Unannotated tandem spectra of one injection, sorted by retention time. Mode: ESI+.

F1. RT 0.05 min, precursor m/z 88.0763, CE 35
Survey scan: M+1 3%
peak_list = {88.076: 100, 70.066: 18}

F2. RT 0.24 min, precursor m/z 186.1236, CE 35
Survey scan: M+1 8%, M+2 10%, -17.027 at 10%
peak_list = {186.124: 100, 123.117: 2, 140.118: 1, 121.966: 1, 81.071: 1, 151.076: 1, 67.055: 1, 144.983: 1, 168.102: 1, 125.947: 1, 140.930: 1}

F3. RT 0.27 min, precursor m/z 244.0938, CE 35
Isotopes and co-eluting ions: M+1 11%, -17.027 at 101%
peak_list = {226.181: 100, 210.041: 80, 180.175: 69, 131.086: 55, 181.159: 55, 173.133: 50, 110.096: 47, 70.931: 46, 57.967: 41, 58.950: 39, 53.016: 38}

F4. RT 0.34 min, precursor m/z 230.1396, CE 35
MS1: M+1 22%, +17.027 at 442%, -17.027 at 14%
peak_list = {230.140: 100, 148.087: 4, 191.207: 4, 201.116: 3}

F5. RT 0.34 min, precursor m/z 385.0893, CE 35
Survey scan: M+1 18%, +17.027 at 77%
peak_list = {368.064: 100, 194.137: 67, 321.220: 58, 290.962: 58, 181.984: 55, 246.967: 53}

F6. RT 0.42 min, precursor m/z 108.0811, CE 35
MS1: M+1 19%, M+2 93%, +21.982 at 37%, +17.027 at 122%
peak_list = {108.081: 100, 71.443: 3, 101.413: 3, 58.397: 3, 66.842: 3, 73.381: 3, 70.514: 3, 94.776: 3, 50.160: 3, 104.924: 3}

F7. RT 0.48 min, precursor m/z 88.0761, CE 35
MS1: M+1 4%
peak_list = {88.076: 100, 70.066: 17}

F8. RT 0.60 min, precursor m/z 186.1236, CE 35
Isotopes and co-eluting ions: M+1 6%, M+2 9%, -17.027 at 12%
peak_list = {186.124: 100, 121.966: 2, 123.117: 2, 140.118: 2, 81.070: 1, 123.081: 1, 151.075: 1, 170.119: 1, 136.888: 1, 177.020: 1, 144.982: 1, 146.043: 1}

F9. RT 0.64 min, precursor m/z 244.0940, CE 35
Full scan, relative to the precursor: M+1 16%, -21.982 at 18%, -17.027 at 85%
peak_list = {131.086: 100, 210.042: 99, 173.130: 87, 169.086: 84, 181.177: 84, 105.092: 66}

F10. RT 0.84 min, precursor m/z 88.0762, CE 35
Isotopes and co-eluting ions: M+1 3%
peak_list = {88.076: 100, 70.066: 18}

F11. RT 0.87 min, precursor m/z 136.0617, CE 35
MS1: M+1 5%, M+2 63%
peak_list = {136.062: 100, 95.061: 46}

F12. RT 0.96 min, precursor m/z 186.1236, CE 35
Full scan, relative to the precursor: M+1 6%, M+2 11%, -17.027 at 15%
peak_list = {186.124: 100, 121.967: 3, 151.075: 2, 123.117: 1, 140.118: 1, 144.982: 1, 81.070: 1, 123.080: 1, 82.066: 1, 178.085: 1}

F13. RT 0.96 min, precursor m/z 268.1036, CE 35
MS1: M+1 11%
peak_list = {136.062: 100}

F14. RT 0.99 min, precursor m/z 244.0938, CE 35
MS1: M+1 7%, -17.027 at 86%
peak_list = {210.041: 100, 226.180: 42, 216.139: 41, 99.118: 41, 121.101: 37, 224.842: 36, 181.870: 35, 69.071: 35, 75.022: 29}

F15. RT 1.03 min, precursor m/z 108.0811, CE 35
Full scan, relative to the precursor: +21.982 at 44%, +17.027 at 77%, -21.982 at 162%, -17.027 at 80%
peak_list = {108.081: 100, 100.987: 3, 98.087: 3}

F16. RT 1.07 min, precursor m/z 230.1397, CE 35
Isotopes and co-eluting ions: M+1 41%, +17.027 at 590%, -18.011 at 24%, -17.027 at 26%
peak_list = {230.140: 100, 148.088: 6, 124.087: 5, 195.101: 4, 177.219: 4, 117.935: 4, 218.938: 3, 164.812: 3, 124.874: 3}

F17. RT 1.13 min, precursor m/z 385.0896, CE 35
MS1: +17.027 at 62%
peak_list = {351.036: 100, 350.055: 100, 210.264: 71, 70.904: 64}

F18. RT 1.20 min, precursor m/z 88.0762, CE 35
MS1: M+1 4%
peak_list = {88.076: 100, 70.066: 17}

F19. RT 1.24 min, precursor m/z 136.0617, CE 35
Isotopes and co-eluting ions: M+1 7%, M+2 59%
peak_list = {136.062: 100, 95.061: 48, 91.055: 2}

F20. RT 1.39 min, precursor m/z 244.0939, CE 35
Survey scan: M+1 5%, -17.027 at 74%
peak_list = {210.042: 100, 181.159: 100, 226.182: 81, 83.086: 78, 61.900: 51}

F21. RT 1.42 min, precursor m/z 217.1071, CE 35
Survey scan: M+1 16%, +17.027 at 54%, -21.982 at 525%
peak_list = {217.105: 100, 155.070: 83, 173.081: 82, 152.965: 40, 111.045: 38, 134.954: 25, 129.055: 24, 89.060: 19, 101.060: 19, 94.896: 13, 118.889: 11, 50.972: 10}

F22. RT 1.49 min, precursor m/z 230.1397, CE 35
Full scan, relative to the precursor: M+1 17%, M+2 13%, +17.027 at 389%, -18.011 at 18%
peak_list = {230.140: 100, 124.087: 6, 148.087: 4, 195.138: 4, 100.850: 3, 121.101: 3}

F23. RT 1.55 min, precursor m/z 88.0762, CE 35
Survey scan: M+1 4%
peak_list = {88.076: 100, 70.066: 18}

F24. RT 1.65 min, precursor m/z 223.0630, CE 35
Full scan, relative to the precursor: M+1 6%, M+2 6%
peak_list = {182.191: 100, 87.796: 53, 98.512: 53, 89.060: 51, 131.333: 51, 115.431: 50, 58.321: 46, 78.236: 46, 114.891: 45, 60.650: 43, 63.212: 42, 51.589: 39}

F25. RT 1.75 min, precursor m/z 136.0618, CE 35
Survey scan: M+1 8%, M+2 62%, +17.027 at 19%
peak_list = {136.062: 100, 95.061: 44, 91.055: 2}

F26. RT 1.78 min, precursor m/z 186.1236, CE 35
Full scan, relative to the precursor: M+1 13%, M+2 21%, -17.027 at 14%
peak_list = {186.124: 100, 121.966: 3, 81.071: 2, 123.117: 1, 140.118: 1, 151.075: 1, 124.088: 1, 161.142: 1}

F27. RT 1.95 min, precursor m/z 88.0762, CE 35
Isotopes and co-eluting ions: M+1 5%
peak_list = {88.076: 100, 70.066: 17}

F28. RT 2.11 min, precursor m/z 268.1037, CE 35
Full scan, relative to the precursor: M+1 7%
peak_list = {136.062: 100}

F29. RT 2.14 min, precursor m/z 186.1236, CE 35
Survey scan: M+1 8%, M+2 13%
peak_list = {186.124: 100, 140.118: 1, 81.071: 1, 121.966: 1, 170.118: 1, 123.081: 1, 144.982: 1, 151.076: 1, 140.108: 1}

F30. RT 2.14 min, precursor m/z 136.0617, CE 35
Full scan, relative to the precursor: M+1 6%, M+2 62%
peak_list = {136.062: 100, 95.061: 58, 91.055: 3}

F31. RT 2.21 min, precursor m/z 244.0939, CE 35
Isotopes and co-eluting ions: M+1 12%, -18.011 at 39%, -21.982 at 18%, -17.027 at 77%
peak_list = {226.180: 100, 79.885: 66, 99.576: 62, 155.698: 59, 51.527: 57, 111.497: 55, 58.697: 49, 65.177: 48, 61.803: 48}

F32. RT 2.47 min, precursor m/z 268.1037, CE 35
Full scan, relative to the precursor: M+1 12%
peak_list = {136.062: 100}

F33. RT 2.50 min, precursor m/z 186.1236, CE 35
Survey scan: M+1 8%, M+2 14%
peak_list = {186.124: 100, 121.966: 2, 140.118: 1, 144.982: 1, 67.055: 1, 123.117: 1, 81.071: 1, 151.075: 1, 126.934: 1}

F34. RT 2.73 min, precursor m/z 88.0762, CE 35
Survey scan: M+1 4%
peak_list = {88.076: 100, 70.066: 16}

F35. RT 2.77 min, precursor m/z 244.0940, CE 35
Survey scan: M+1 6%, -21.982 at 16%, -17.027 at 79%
peak_list = {226.181: 100, 138.789: 73, 199.904: 73, 113.403: 69, 200.527: 68, 94.593: 66, 99.708: 63, 56.331: 61, 222.717: 61, 54.629: 57, 63.637: 55, 50.181: 53, 61.570: 52, 52.349: 51}

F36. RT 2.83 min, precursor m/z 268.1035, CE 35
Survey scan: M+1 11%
peak_list = {136.062: 100}

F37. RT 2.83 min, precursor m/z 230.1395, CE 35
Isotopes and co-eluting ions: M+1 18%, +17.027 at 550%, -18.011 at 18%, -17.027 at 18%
peak_list = {230.140: 100, 148.087: 7, 95.086: 4, 82.066: 4, 195.138: 4, 83.877: 4, 100.013: 4, 212.166: 3}

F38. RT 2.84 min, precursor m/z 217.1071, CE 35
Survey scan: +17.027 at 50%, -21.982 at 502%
peak_list = {217.106: 100, 155.071: 92, 173.081: 73, 111.044: 49, 152.965: 32, 129.055: 29, 101.060: 15, 83.050: 14, 111.038: 10, 89.060: 10}

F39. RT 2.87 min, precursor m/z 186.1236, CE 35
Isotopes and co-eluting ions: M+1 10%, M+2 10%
peak_list = {186.124: 100, 121.966: 3, 140.118: 2, 123.117: 1, 170.117: 1, 123.081: 1, 82.065: 1, 133.102: 1}

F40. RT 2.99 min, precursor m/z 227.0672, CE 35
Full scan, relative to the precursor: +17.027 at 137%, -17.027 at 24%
peak_list = {210.186: 100, 186.222: 57, 95.086: 51, 173.135: 35, 78.912: 31, 106.064: 30, 61.934: 30}

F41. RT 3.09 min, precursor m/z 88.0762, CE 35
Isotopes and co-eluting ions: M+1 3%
peak_list = {88.076: 100, 70.066: 17}

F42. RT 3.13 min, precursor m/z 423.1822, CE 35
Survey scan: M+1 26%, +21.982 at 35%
peak_list = {212.095: 100}

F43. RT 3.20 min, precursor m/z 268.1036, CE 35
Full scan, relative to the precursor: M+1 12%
peak_list = {136.062: 100}

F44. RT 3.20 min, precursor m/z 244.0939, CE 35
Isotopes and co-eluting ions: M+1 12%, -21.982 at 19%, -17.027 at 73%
peak_list = {210.042: 100, 226.181: 93, 180.173: 81, 127.957: 68, 165.169: 66, 173.133: 62, 224.126: 60, 198.048: 59, 57.927: 50}

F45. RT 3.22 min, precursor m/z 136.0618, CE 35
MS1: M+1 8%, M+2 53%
peak_list = {136.062: 100, 95.061: 36}

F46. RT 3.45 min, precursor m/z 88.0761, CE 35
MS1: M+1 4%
peak_list = {88.076: 100, 70.066: 18}

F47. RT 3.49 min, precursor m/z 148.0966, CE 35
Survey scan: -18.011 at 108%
peak_list = {148.097: 100, 104.071: 56, 107.061: 21, 88.076: 11}

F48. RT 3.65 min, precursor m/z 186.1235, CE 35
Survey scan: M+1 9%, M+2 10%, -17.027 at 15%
peak_list = {186.124: 100, 121.966: 3, 140.118: 2, 151.076: 2, 81.071: 1, 168.102: 1, 170.119: 1, 144.983: 1, 113.061: 1, 110.950: 1, 68.940: 1}

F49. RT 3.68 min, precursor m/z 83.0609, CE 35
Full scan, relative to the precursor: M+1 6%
peak_list = {83.061: 100}

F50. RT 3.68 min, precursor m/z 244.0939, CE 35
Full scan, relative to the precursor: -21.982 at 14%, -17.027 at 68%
peak_list = {180.175: 100, 210.041: 82, 187.114: 67, 169.968: 67, 84.955: 57, 53.923: 53}

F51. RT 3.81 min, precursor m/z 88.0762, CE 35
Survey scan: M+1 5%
peak_list = {88.076: 100, 70.066: 17}

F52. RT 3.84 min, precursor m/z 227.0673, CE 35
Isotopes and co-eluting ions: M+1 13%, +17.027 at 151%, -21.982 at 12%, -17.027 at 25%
peak_list = {210.186: 100, 186.222: 97, 209.129: 53, 109.102: 29, 95.086: 29, 92.960: 29}

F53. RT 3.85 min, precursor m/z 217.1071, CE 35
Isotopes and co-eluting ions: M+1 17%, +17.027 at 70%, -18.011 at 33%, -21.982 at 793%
peak_list = {217.106: 100, 155.070: 99, 173.080: 96, 152.965: 49, 111.045: 42, 129.055: 29, 173.067: 23, 111.149: 12, 83.050: 11, 69.013: 11}

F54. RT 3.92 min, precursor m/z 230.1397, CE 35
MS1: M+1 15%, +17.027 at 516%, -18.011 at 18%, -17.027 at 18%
peak_list = {230.140: 100, 148.087: 7, 124.087: 6, 153.811: 4, 82.041: 4, 70.027: 3}

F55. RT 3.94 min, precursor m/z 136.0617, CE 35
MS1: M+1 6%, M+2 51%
peak_list = {136.062: 100, 95.061: 51}

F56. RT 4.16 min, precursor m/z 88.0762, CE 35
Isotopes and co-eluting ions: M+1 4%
peak_list = {88.076: 100, 70.066: 19}

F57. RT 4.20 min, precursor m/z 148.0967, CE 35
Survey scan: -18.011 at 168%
peak_list = {148.097: 100, 104.071: 34, 107.061: 18, 130.086: 12, 113.136: 9}

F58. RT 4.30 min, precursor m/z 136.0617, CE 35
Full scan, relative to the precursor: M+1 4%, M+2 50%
peak_list = {136.062: 100, 95.061: 53, 91.055: 2}

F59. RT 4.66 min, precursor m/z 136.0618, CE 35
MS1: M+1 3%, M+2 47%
peak_list = {136.062: 100, 95.061: 57, 91.055: 3}

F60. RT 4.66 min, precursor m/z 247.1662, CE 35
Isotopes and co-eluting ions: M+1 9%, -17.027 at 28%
peak_list = {124.087: 100, 148.087: 5}

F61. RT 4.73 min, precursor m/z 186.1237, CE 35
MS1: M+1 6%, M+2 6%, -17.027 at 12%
peak_list = {186.124: 100, 140.118: 2, 121.966: 2, 81.071: 2, 67.055: 1, 144.983: 1, 170.118: 1, 151.075: 1, 123.117: 1, 123.081: 1, 106.012: 1}

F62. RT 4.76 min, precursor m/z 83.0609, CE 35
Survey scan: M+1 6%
peak_list = {83.061: 100, 61.206: 7}

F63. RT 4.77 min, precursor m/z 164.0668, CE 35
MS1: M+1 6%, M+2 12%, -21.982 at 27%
peak_list = {123.055: 100, 100.025: 74, 118.035: 30, 123.041: 28, 82.014: 12, 141.051: 11, 142.072: 5, 160.083: 4, 118.087: 4}

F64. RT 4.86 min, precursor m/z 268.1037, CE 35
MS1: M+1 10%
peak_list = {136.062: 100}

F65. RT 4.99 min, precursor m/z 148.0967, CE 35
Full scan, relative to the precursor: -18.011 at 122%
peak_list = {148.097: 100, 104.072: 23, 130.087: 17, 107.061: 14, 88.077: 13, 87.067: 7}

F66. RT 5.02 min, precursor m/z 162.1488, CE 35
peak_list = {121.958: 100, 162.149: 60, 146.045: 43, 116.072: 41, 123.890: 40, 133.844: 37, 60.082: 31}

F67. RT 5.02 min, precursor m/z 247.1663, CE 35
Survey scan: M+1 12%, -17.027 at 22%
peak_list = {124.087: 100, 148.087: 5}

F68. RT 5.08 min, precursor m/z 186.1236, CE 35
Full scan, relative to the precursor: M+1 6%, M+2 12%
peak_list = {186.124: 100, 121.966: 2, 170.117: 2, 140.118: 1, 123.117: 1, 81.070: 1, 151.075: 1, 168.102: 1}

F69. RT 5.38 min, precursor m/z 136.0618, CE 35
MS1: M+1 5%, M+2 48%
peak_list = {136.062: 100, 95.061: 51, 91.055: 3}

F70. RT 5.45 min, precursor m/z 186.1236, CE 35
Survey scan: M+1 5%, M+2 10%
peak_list = {186.124: 100, 121.967: 2, 170.118: 2, 123.117: 1, 144.982: 1, 140.119: 1, 151.075: 1, 124.112: 1, 123.081: 1, 140.107: 1, 168.102: 1, 144.095: 1}

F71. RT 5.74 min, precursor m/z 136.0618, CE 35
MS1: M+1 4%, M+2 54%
peak_list = {136.062: 100, 95.061: 55}

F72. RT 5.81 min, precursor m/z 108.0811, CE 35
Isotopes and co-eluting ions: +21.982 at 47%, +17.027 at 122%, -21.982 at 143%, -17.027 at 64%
peak_list = {108.081: 100, 102.529: 3, 93.532: 3, 60.527: 3, 59.789: 3, 84.647: 3}

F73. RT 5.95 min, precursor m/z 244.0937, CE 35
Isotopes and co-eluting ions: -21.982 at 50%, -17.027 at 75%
peak_list = {144.393: 100, 188.576: 90, 203.422: 82, 183.364: 80, 78.344: 78, 124.959: 78, 83.955: 73, 80.785: 71, 78.290: 70, 92.844: 69}

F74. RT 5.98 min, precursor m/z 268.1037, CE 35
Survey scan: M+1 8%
peak_list = {136.062: 100}

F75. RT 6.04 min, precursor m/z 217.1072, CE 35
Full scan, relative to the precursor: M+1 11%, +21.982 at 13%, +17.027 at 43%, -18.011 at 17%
peak_list = {173.081: 100, 155.070: 99, 217.106: 79, 111.044: 49, 129.056: 30, 101.060: 17, 89.060: 15, 83.050: 15, 152.965: 15, 150.842: 10, 175.981: 10}

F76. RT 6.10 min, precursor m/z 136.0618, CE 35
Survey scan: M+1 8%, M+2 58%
peak_list = {136.062: 100, 95.061: 52, 91.055: 3}

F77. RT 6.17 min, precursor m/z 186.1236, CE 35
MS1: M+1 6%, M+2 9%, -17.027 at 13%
peak_list = {186.124: 100, 121.967: 3, 140.119: 2, 151.076: 2, 123.118: 1, 81.070: 1, 144.982: 1, 170.118: 1, 122.097: 1}

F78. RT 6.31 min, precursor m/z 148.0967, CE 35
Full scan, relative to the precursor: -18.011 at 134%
peak_list = {148.097: 100, 104.071: 33, 130.086: 13, 88.076: 11, 107.061: 10, 60.081: 8, 84.045: 7}

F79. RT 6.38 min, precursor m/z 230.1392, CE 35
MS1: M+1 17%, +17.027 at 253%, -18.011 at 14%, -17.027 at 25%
peak_list = {230.140: 100, 124.087: 7, 52.958: 5, 52.978: 4}

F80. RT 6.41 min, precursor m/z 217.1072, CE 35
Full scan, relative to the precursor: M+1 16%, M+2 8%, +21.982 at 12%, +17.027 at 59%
peak_list = {155.070: 100, 173.081: 90, 217.105: 74, 111.044: 53, 129.055: 26, 101.060: 21, 83.050: 14, 152.965: 12, 89.060: 10, 94.959: 8}

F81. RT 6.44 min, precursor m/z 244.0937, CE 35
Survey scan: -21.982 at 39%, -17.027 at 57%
peak_list = {231.910: 100, 133.961: 91, 109.233: 89, 54.686: 79}

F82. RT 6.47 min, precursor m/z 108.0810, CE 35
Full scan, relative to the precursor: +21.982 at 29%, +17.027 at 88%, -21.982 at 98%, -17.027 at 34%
peak_list = {108.081: 100, 93.058: 3, 69.012: 2}

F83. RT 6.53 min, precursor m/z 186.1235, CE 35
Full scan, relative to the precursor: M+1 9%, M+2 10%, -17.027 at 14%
peak_list = {186.124: 100, 151.075: 2, 121.967: 2, 140.119: 1, 81.071: 1, 124.088: 1, 123.117: 1, 58.065: 1}

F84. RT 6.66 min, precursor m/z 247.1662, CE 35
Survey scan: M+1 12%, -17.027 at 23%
peak_list = {124.087: 100, 148.087: 5}

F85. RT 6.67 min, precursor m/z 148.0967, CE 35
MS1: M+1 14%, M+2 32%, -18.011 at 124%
peak_list = {148.097: 100, 104.071: 28, 130.086: 20, 88.076: 17, 107.061: 11}

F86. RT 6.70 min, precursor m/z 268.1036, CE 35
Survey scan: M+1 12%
peak_list = {136.062: 100}

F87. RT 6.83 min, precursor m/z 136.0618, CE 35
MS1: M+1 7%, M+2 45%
peak_list = {136.062: 100, 95.061: 52, 91.055: 3}

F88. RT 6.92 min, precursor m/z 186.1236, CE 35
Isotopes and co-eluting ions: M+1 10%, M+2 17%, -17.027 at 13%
peak_list = {186.124: 100, 121.966: 2, 81.071: 2, 151.075: 2, 144.982: 1, 168.103: 1, 123.117: 1, 164.925: 1, 123.081: 1, 140.118: 1, 171.103: 1, 51.048: 1}

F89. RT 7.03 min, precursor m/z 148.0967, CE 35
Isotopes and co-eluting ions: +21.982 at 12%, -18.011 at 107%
peak_list = {148.097: 100, 104.071: 24, 130.087: 18, 88.076: 17, 107.061: 15, 107.049: 10, 50.913: 8, 50.003: 7}

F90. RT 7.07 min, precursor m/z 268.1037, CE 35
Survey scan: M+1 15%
peak_list = {136.062: 100}

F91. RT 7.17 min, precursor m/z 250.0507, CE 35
peak_list = {59.050: 100, 199.935: 82, 230.773: 79, 144.092: 74}

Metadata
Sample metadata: blank or medium control
